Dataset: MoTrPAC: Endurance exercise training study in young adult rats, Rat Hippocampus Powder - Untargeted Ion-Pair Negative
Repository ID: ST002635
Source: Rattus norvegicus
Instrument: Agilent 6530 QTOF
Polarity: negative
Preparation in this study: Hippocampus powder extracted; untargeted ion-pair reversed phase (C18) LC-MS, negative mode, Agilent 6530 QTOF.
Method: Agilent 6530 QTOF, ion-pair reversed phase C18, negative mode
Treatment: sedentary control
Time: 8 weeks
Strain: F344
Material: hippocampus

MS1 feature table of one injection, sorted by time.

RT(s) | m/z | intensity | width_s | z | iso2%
473 | 1113.039 | 1.5e3 | 6 | - | -
473 | 946.013 | 1.4e3 | 4 | - | -
473 | 945.038 | 1.3e3 | 7 | - | -
473 | 405.031 | 1.0e3 | 6 | - | -
473 | 634.964 | 9.9e2 | 7 | - | -
473 | 427.013 | 9.8e2 | 7 | - | -
473 | 1158.992 | 9.4e2 | 7 | - | -
473 | 899.062 | 9.3e2 | 10 | - | -
473 | 627.019 | 9.2e2 | 7 | - | -
474 | 691.027 | 3.3e3 | 6 | 1 | -
474 | 1009.043 | 3.3e3 | 7 | 1 | -
474 | 951.056 | 2.9e3 | 7 | 1 | -
474 | 767.020 | 2.1e3 | 6 | - | -
474 | 423.968 | 1.5e3 | 9 | - | -
474 | 745.030 | 1.4e3 | 4 | - | -
474 | 502.998 | 1.4e3 | 8 | - | -
474 | 700.153 | 1.1e3 | 6 | - | -
474 | 575.027 | 9.6e2 | 7 | - | -
474 | 907.088 | 9.5e2 | 5 | - | -
474 | 1135.013 | 9.3e2 | 5 | - | -
474 | 560.199 | 9.1e2 | 6 | - | -
475 | 420.999 | 3.3e3 | 7 | - | -
475 | 408.006 | 3.2e3 | 7 | - | -
475 | 789.002 | 1.8e3 | 6 | - | -
476 | 754.024 | 2.6e3 | 12 | - | -
476 | 1100.053 | 1.2e3 | 6 | - | -
477 | 939.985 | 9.8e2 | 7 | - | -
478 | 1041.045 | 1.4e3 | 17 | - | -
479 | 708.035 | 4.8e3 | 8 | - | -
482 | 770.028 | 1.3e3 | 11 | - | -
484 | 1102.645 | 1.1e3 | 5 | - | -
485 | 447.028 | 3.9e3 | 6 | - | -
485 | 983.995 | 3.1e3 | 26 | - | -
485 | 1126.116 | 1.9e3 | 8 | - | -
485 | 1148.103 | 1.8e3 | 4 | 1 | -
485 | 466.037 | 1.6e3 | 7 | - | -
485 | 845.067 | 1.3e3 | 7 | - | -
485 | 902.065 | 1.2e3 | 6 | - | -
485 | 921.115 | 1.2e3 | 4 | - | -
485 | 1196.078 | 1.0e3 | 5 | - | -
485 | 781.026 | 1.0e3 | 5 | - | -
485 | 849.039 | 9.7e2 | 6 | - | -
485 | 708.069 | 9.4e2 | 9 | - | -
486 | 817.058 | 2.9e3 | 7 | - | -
486 | 754.063 | 2.6e3 | 6 | 1 | -
486 | 826.050 | 1.6e3 | 5 | - | -
486 | 867.048 | 1.4e3 | 7 | - | -
486 | 384.034 | 1.4e3 | 4 | - | -
486 | 916.276 | 1.1e3 | 8 | - | -
486 | 791.054 | 9.2e2 | 5 | - | -
486 | 785.042 | 9.1e2 | 6 | - | -
487 | 460.019 | 1.0e3 | 10 | - | -
488 | 911.029 | 9.7e2 | 8 | - | -
494 | 505.001 | 1.0e3 | 18 | - | -
495 | 984.996 | 9.5e2 | 21 | - | -
499 | 134.048 | 1.3e3 | 6 | - | -
499 | 611.145 | 1.1e3 | 12 | - | -
502 | 130.945 | 1.9e3 | 9 | - | -
503 | 658.260 | 1.0e3 | 7 | - | -
505 | 463.012 | 9.4e2 | 17 | - | -
506 | 61.989 | 4.2e3 | 13 | - | -
507 | 59.015 | 3.1e3 | 5 | - | -
509 | 1079.135 | 4.5e3 | 13 | 1 | -
509 | 1169.121 | 3.9e3 | 4 | - | -
509 | 709.118 | 3.9e3 | 15 | 1 | -
509 | 1056.181 | 3.1e3 | 4 | - | -
509 | 749.038 | 1.5e3 | 13 | - | -
509 | 953.146 | 1.4e3 | 15 | - | -
510 | 791.087 | 4.6e3 | 12 | 1 | -
510 | 62.280 | 2.2e3 | 9 | - | -
510 | 516.053 | 2.1e3 | 9 | - | -
510 | 1059.657 | 2.0e3 | 8 | - | -
510 | 1097.103 | 1.9e3 | 11 | 1 | -
510 | 63.294 | 1.8e3 | 9 | - | -
510 | 896.618 | 1.7e3 | 11 | - | -
510 | 1082.137 | 1.5e3 | 9 | - | -
510 | 1077.181 | 1.3e3 | 12 | - | -
510 | 1140.106 | 1.3e3 | 7 | - | -
510 | 1087.151 | 1.3e3 | 13 | - | -
510 | 707.137 | 1.2e3 | 9 | - | -
511 | 1065.171 | 3.5e3 | 12 | 1 | -
511 | 59.802 | 3.1e3 | 7 | - | -
511 | 60.037 | 3.1e3 | 7 | - | -
511 | 889.133 | 2.1e3 | 10 | - | -
511 | 63.372 | 2.0e3 | 9 | - | -
511 | 63.617 | 1.6e3 | 8 | - | -
511 | 102.107 | 1.5e3 | 7 | - | -
511 | 62.172 | 1.5e3 | 9 | - | -
511 | 63.506 | 1.4e3 | 6 | - | -
511 | 62.971 | 1.2e3 | 8 | - | -
511 | 128.929 | 1.1e3 | 8 | - | -
511 | 443.987 | 1.1e3 | 4 | - | -
512 | 59.907 | 4.6e3 | 6 | - | -
512 | 60.010 | 3.9e3 | 7 | - | -
512 | 60.117 | 3.3e3 | 8 | - | -
512 | 60.064 | 3.1e3 | 7 | - | -
512 | 61.697 | 3.0e3 | 8 | - | -
512 | 61.617 | 2.9e3 | 8 | - | -
512 | 79.267 | 2.9e3 | 6 | - | -
512 | 80.564 | 2.9e3 | 6 | - | -
512 | 78.960 | 2.8e3 | 6 | - | -
512 | 79.385 | 2.7e3 | 5 | - | -
512 | 79.208 | 2.5e3 | 6 | - | -
512 | 80.625 | 2.5e3 | 6 | - | -
512 | 89.744 | 2.3e3 | 5 | - | -
512 | 79.330 | 2.3e3 | 7 | - | -
512 | 91.794 | 2.2e3 | 8 | - | -
512 | 124.455 | 2.2e3 | 6 | - | -
512 | 61.221 | 2.0e3 | 9 | - | -
512 | 100.742 | 2.0e3 | 5 | - | -
512 | 885.627 | 1.8e3 | 8 | - | -
512 | 90.766 | 1.8e3 | 5 | - | -
512 | 79.441 | 1.6e3 | 5 | - | -
512 | 60.905 | 1.6e3 | 5 | - | -
512 | 60.747 | 1.6e3 | 4 | - | -
512 | 81.750 | 1.6e3 | 8 | - | -
512 | 79.150 | 1.5e3 | 6 | - | -
512 | 80.742 | 1.5e3 | 6 | - | -
512 | 81.931 | 1.5e3 | 6 | - | -
512 | 75.221 | 1.4e3 | 7 | - | -
512 | 103.609 | 1.3e3 | 6 | - | -
512 | 103.545 | 1.2e3 | 8 | - | -
512 | 75.262 | 1.1e3 | 6 | - | -
512 | 51.228 | 9.6e2 | 9 | - | -
513 | 59.880 | 3.8e3 | 5 | - | -
513 | 587.148 | 3.5e3 | 8 | 1 | -
513 | 61.115 | 3.2e3 | 7 | - | -
513 | 124.244 | 3.1e3 | 5 | - | -
513 | 60.115 | 2.9e3 | 8 | - | -
513 | 59.853 | 2.6e3 | 6 | - | -
513 | 80.506 | 2.6e3 | 7 | - | -
513 | 61.167 | 2.5e3 | 7 | - | -
513 | 89.835 | 2.2e3 | 6 | - | -
513 | 62.333 | 1.9e3 | 8 | - | -
513 | 100.679 | 1.9e3 | 8 | - | -
513 | 102.236 | 1.9e3 | 7 | - | -
513 | 100.808 | 1.9e3 | 6 | - | -
513 | 124.309 | 1.9e3 | 4 | - | -
513 | 80.685 | 1.8e3 | 6 | - | -
513 | 62.384 | 1.8e3 | 7 | - | -
513 | 61.857 | 1.6e3 | 7 | - | -
513 | 100.873 | 1.6e3 | 4 | - | -
513 | 81.871 | 1.6e3 | 5 | - | -
513 | 60.826 | 1.5e3 | 7 | - | -
513 | 89.929 | 1.4e3 | 6 | - | -
513 | 61.537 | 1.4e3 | 8 | - | -
513 | 125.941 | 1.4e3 | 7 | - | -
513 | 126.012 | 1.4e3 | 4 | - | -
513 | 60.786 | 1.4e3 | 4 | - | -
513 | 125.304 | 1.4e3 | 4 | - | -
513 | 75.179 | 1.4e3 | 6 | - | -
513 | 100.938 | 1.4e3 | 5 | - | -
513 | 90.814 | 1.3e3 | 7 | - | -
513 | 91.701 | 1.3e3 | 6 | - | -
513 | 81.992 | 1.2e3 | 5 | - | -
513 | 60.167 | 1.1e3 | 5 | - | -
513 | 60.862 | 1.1e3 | 5 | - | -
513 | 60.196 | 1.0e3 | 5 | - | -
513 | 51.300 | 1.0e3 | 9 | - | -
513 | 76.217 | 9.9e2 | 6 | - | -
513 | 107.630 | 9.8e2 | 5 | - | -
513 | 83.125 | 9.6e2 | 9 | - | -
513 | 60.274 | 9.2e2 | 6 | - | -
514 | 61.062 | 3.4e3 | 8 | - | -
514 | 1059.157 | 2.9e3 | 10 | - | -
514 | 1033.991 | 2.2e3 | 17 | - | -
514 | 61.776 | 2.2e3 | 7 | - | -
514 | 62.226 | 2.1e3 | 8 | - | -
514 | 107.576 | 2.0e3 | 5 | - | -
514 | 61.010 | 1.9e3 | 7 | - | -
514 | 102.173 | 1.8e3 | 8 | - | -
514 | 81.811 | 1.6e3 | 8 | - | -
514 | 61.273 | 1.5e3 | 6 | - | -
514 | 75.089 | 1.3e3 | 5 | - | -
514 | 63.133 | 1.2e3 | 7 | - | -
514 | 461.996 | 1.2e3 | 12 | - | -
514 | 63.562 | 1.1e3 | 8 | - | -
514 | 151.319 | 1.0e3 | 6 | - | -
514 | 143.179 | 9.7e2 | 4 | - | -
514 | 82.048 | 9.3e2 | 7 | - | -
515 | 444.028 | 4.9e3 | 11 | - | -
515 | 1160.138 | 3.7e3 | 12 | 1 | -
515 | 1096.101 | 3.6e3 | 11 | - | -
515 | 1070.148 | 3.3e3 | 12 | 2 | -
515 | 897.118 | 1.9e3 | 6 | - | -
515 | 65.233 | 1.8e3 | 8 | - | -
515 | 886.126 | 1.7e3 | 10 | - | -
515 | 80.447 | 1.7e3 | 6 | - | -
515 | 670.091 | 1.6e3 | 13 | - | -
515 | 982.020 | 1.6e3 | 66 | - | -
515 | 62.609 | 1.2e3 | 7 | - | -
515 | 52.927 | 1.2e3 | 11 | - | -
515 | 65.071 | 1.2e3 | 8 | - | -
515 | 62.438 | 1.1e3 | 6 | - | -
515 | 64.423 | 1.1e3 | 9 | - | -
515 | 1054.199 | 9.9e2 | 8 | - | -
515 | 65.723 | 9.5e2 | 8 | - | -
516 | 1073.155 | 4.7e3 | 11 | 2 | -
516 | 1081.137 | 3.8e3 | 7 | - | -
516 | 1182.120 | 2.8e3 | 8 | - | -
516 | 888.631 | 2.5e3 | 10 | 1 | -
516 | 1081.643 | 2.4e3 | 12 | - | -
516 | 899.624 | 2.3e3 | 12 | 2 | -
516 | 1084.648 | 2.3e3 | 12 | - | -
516 | 368.038 | 2.1e3 | 10 | - | -
516 | 793.049 | 1.9e3 | 9 | - | -
516 | 64.584 | 1.7e3 | 9 | - | -
516 | 67.032 | 1.5e3 | 9 | - | -
516 | 52.853 | 1.3e3 | 9 | - | -
516 | 54.500 | 1.3e3 | 4 | - | -
516 | 62.014 | 1.2e3 | 8 | - | -
516 | 65.313 | 1.1e3 | 6 | - | -
516 | 942.110 | 1.1e3 | 9 | - | -
516 | 802.083 | 1.1e3 | 8 | - | -
516 | 453.017 | 1.1e3 | 13 | - | -
516 | 53.004 | 1.1e3 | 9 | - | -
516 | 65.396 | 1.1e3 | 8 | - | -
516 | 1099.100 | 1.0e3 | 13 | - | -
516 | 64.259 | 9.7e2 | 7 | - | -
516 | 926.331 | 9.2e2 | 8 | - | -
516 | 54.574 | 9.1e2 | 8 | - | -
517 | 1100.114 | 4.0e3 | 10 | 1 | -
517 | 606.085 | 3.3e3 | 14 | - | -
517 | 504.045 | 2.9e3 | 12 | - | -
517 | 794.059 | 2.5e3 | 14 | 1 | -
517 | 526.028 | 2.2e3 | 16 | - | -
517 | 819.085 | 1.9e3 | 10 | - | -
517 | 1092.137 | 1.3e3 | 5 | - | -
517 | 529.004 | 1.3e3 | 6 | - | -
517 | 778.090 | 1.0e3 | 7 | - | -
517 | 1161.137 | 1.0e3 | 8 | - | -
517 | 211.002 | 9.7e2 | 8 | - | -
517 | 1122.113 | 9.2e2 | 7 | - | -
517 | 1126.635 | 9.1e2 | 7 | - | -
518 | 510.062 | 4.5e3 | 16 | - | -
518 | 813.073 | 4.2e3 | 14 | 1 | -
518 | 450.040 | 3.2e3 | 15 | - | -
518 | 1106.125 | 3.1e3 | 7 | 1 | -
518 | 1163.104 | 2.4e3 | 8 | 1 | -
518 | 816.046 | 2.2e3 | 7 | - | -
518 | 608.029 | 1.5e3 | 8 | - | -
518 | 879.039 | 1.2e3 | 9 | - | -
518 | 507.020 | 1.1e3 | 7 | - | -
518 | 537.994 | 9.5e2 | 10 | - | -
518 | 884.288 | 9.1e2 | 7 | - | -
519 | 885.055 | 2.9e3 | 9 | 1 | -
519 | 532.044 | 2.7e3 | 12 | - | -
519 | 513.036 | 2.6e3 | 12 | - | -
519 | 535.018 | 2.1e3 | 10 | - | -
519 | 797.102 | 2.0e3 | 14 | - | -
519 | 1011.311 | 1.9e3 | 10 | 1 | -
519 | 822.060 | 1.6e3 | 10 | - | -
519 | 614.047 | 1.4e3 | 11 | - | -
519 | 975.128 | 1.1e3 | 6 | - | -
519 | 628.067 | 1.0e3 | 5 | - | -
519 | 937.088 | 1.0e3 | 5 | - | -
520 | 835.056 | 1.8e3 | 10 | - | -
520 | 1185.092 | 1.4e3 | 8 | - | -
520 | 939.999 | 1.2e3 | 10 | - | -
520 | 617.020 | 1.1e3 | 8 | - | -
521 | 516.010 | 2.6e3 | 9 | - | -
521 | 560.259 | 1.2e3 | 8 | - | -
521 | 600.993 | 1.2e3 | 12 | - | -
521 | 986.006 | 9.2e2 | 5 | - | -
522 | 970.032 | 1.7e3 | 8 | - | -
524 | 600.986 | 1.1e3 | 7 | - | -
526 | 130.945 | 1.2e3 | 12 | - | -
527 | 506.156 | 9.9e2 | 6 | - | -
528 | 59.015 | 3.9e3 | 6 | - | -
531 | 710.344 | 1.1e3 | 23 | - | -
533 | 462.066 | 1.3e3 | 5 | - | -
534 | 484.049 | 1.3e3 | 7 | - | -
535 | 1036.006 | 2.8e3 | 7 | 1 | -
535 | 115.004 | 2.5e3 | 8 | - | -
535 | 645.333 | 1.2e3 | 8 | 1 | -
536 | 328.046 | 1.2e3 | 4 | - | -
537 | 604.283 | 4.0e3 | 7 | 1 | -
538 | 1024.153 | 1.8e3 | 3 | - | -
538 | 984.163 | 1.6e3 | 3 | - | -
538 | 996.171 | 1.2e3 | 8 | - | -
538 | 871.175 | 1.2e3 | 5 | - | -
539 | 962.180 | 3.5e3 | 4 | 1 | -
539 | 1002.170 | 3.1e3 | 5 | 1 | 28
539 | 506.156 | 2.2e3 | 5 | - | -
539 | 974.206 | 1.6e3 | 12 | - | -
539 | 753.083 | 1.2e3 | 12 | - | -
539 | 802.312 | 9.1e2 | 12 | - | -
540 | 711.070 | 4.4e3 | 10 | - | -
540 | 939.202 | 1.1e3 | 11 | 2 | -
540 | 733.049 | 9.9e2 | 12 | - | -
541 | 667.064 | 2.2e3 | 10 | - | -
541 | 669.059 | 1.2e3 | 9 | - | -
542 | 844.359 | 2.3e3 | 10 | 1 | 28
542 | 306.077 | 1.8e3 | 8 | - | -
542 | 1090.754 | 1.3e3 | 6 | 2 | -
542 | 734.064 | 9.8e2 | 14 | - | -
542 | 1102.745 | 9.1e2 | 8 | - | -
543 | 928.211 | 9.6e2 | 8 | 2 | -
544 | 652.172 | 3.9e3 | 9 | 1 | -
544 | 261.074 | 3.3e3 | 8 | - | -
544 | 636.128 | 2.4e3 | 11 | 1 | -
544 | 601.215 | 2.1e3 | 5 | 1 | -
544 | 275.089 | 1.3e3 | 8 | - | -
544 | 677.092 | 1.3e3 | 14 | - | -
544 | 650.096 | 1.3e3 | 9 | - | -
544 | 671.074 | 1.2e3 | 10 | - | -
544 | 482.103 | 1.0e3 | 11 | - | -
545 | 554.123 | 4.2e3 | 6 | 1 | -
545 | 1007.240 | 2.9e3 | 6 | 1 | 37
545 | 247.058 | 2.2e3 | 6 | - | -
545 | 712.072 | 1.8e3 | 10 | 1 | -
545 | 395.089 | 1.4e3 | 4 | - | -
545 | 754.370 | 1.4e3 | 6 | 1 | -
545 | 773.197 | 1.3e3 | 8 | 1 | -
545 | 881.189 | 1.3e3 | 10 | - | -
545 | 917.196 | 1.1e3 | 6 | - | -
545 | 1101.744 | 1.1e3 | 10 | - | -
545 | 895.204 | 1.1e3 | 7 | - | -
546 | 1029.224 | 1.9e3 | 6 | 1 | 32
546 | 731.103 | 1.2e3 | 16 | - | -
546 | 903.172 | 1.2e3 | 7 | - | -
546 | 1188.258 | 1.1e3 | 5 | - | -
546 | 609.130 | 1.1e3 | 6 | - | -
548 | 762.068 | 1.1e3 | 11 | - | -
549 | 1038.020 | 3.6e3 | 7 | 1 | -
549 | 1148.221 | 1.9e3 | 6 | 1 | -
550 | 1170.204 | 1.4e3 | 5 | - | -
550 | 397.037 | 1.3e3 | 6 | - | -
551 | 117.019 | 2.5e3 | 9 | - | -
552 | 844.162 | 4.7e3 | 7 | - | -
552 | 866.144 | 1.9e3 | 8 | 1 | -
552 | 982.025 | 1.4e3 | 21 | - | -
553 | 1055.196 | 2.8e3 | 6 | 1 | 107
553 | 304.061 | 2.3e3 | 7 | - | -
553 | 1033.216 | 2.2e3 | 6 | 1 | 84
553 | 1077.179 | 1.5e3 | 6 | - | -
553 | 888.124 | 1.4e3 | 7 | - | -
553 | 632.098 | 1.3e3 | 5 | - | -
553 | 769.087 | 1.3e3 | 6 | - | -
553 | 558.056 | 9.3e2 | 11 | - | -
554 | 654.084 | 1.4e3 | 4 | - | -
554 | 557.091 | 1.3e3 | 8 | - | -
554 | 865.115 | 1.3e3 | 6 | - | -
554 | 790.114 | 1.1e3 | 5 | - | -
554 | 1099.158 | 1.1e3 | 5 | 1 | -
555 | 236.024 | 2.4e3 | 5 | - | -
555 | 1079.175 | 2.4e3 | 5 | - | -
555 | 768.127 | 1.6e3 | 9 | - | -
555 | 1101.157 | 1.3e3 | 5 | - | -
556 | 824.176 | 4.2e3 | 5 | 1 | -
556 | 868.140 | 2.6e3 | 5 | - | -
556 | 953.119 | 1.9e3 | 4 | - | -
556 | 59.015 | 1.7e3 | 8 | - | -
556 | 717.124 | 1.6e3 | 6 | - | -
556 | 931.135 | 1.6e3 | 4 | 1 | -
556 | 890.121 | 1.1e3 | 4 | - | -
556 | 783.096 | 1.0e3 | 5 | - | -
557 | 608.315 | 4.5e3 | 5 | - | -
557 | 815.105 | 4.3e3 | 4 | 1 | -
557 | 720.100 | 2.4e3 | 4 | - | -
557 | 820.049 | 2.2e3 | 5 | - | -
557 | 322.046 | 1.5e3 | 5 | - | -
557 | 982.184 | 1.4e3 | 4 | - | -
557 | 842.422 | 1.1e3 | 7 | 1 | -
557 | 795.423 | 1.0e3 | 10 | 1 | -
557 | 799.068 | 1.0e3 | 8 | 3 | -
558 | 798.065 | 4.2e3 | 4 | 3 | -
558 | 689.047 | 4.1e3 | 4 | - | -
558 | 1172.374 | 3.0e3 | 4 | 1 | 66
558 | 951.132 | 1.4e3 | 5 | - | -
558 | 982.016 | 1.2e3 | 9 | - | -
559 | 672.007 | 3.1e3 | 5 | - | -
559 | 1133.355 | 2.5e3 | 5 | 1 | -
559 | 1197.049 | 2.1e3 | 5 | 1 | -
559 | 1177.197 | 1.8e3 | 10 | 1 | -
559 | 934.093 | 1.6e3 | 9 | - | -
560 | 1175.067 | 4.8e3 | 8 | 1 | 15
560 | 133.014 | 3.2e3 | 4 | - | -
560 | 1054.019 | 1.1e3 | 4 | - | -
560 | 1165.246 | 9.7e2 | 6 | - | -
560 | 956.070 | 9.1e2 | 9 | - | -
561 | 1010.075 | 9.9e2 | 5 | - | -
562 | 706.000 | 4.3e3 | 5 | 1 | -
562 | 981.085 | 3.1e3 | 11 | - | -
562 | 823.082 | 2.0e3 | 6 | - | -
562 | 1016.097 | 1.7e3 | 9 | - | -
562 | 664.972 | 1.6e3 | 5 | - | -
562 | 589.034 | 9.5e2 | 9 | - | -
563 | 819.070 | 2.3e3 | 10 | 1 | 18
563 | 778.046 | 2.1e3 | 10 | 1 | -
564 | 346.056 | 2.7e3 | 13 | 1 | -
564 | 994.117 | 1.9e3 | 9 | 1 | -
564 | 837.043 | 1.0e3 | 6 | - | -
565 | 535.037 | 4.4e3 | 7 | 1 | -
565 | 975.113 | 1.7e3 | 13 | 1 | -
565 | 912.114 | 1.4e3 | 6 | - | -
565 | 841.055 | 1.0e3 | 9 | - | -
565 | 726.032 | 9.9e2 | 14 | - | -
566 | 1022.113 | 4.6e3 | 15 | 1 | 14
566 | 931.161 | 2.5e3 | 7 | - | -
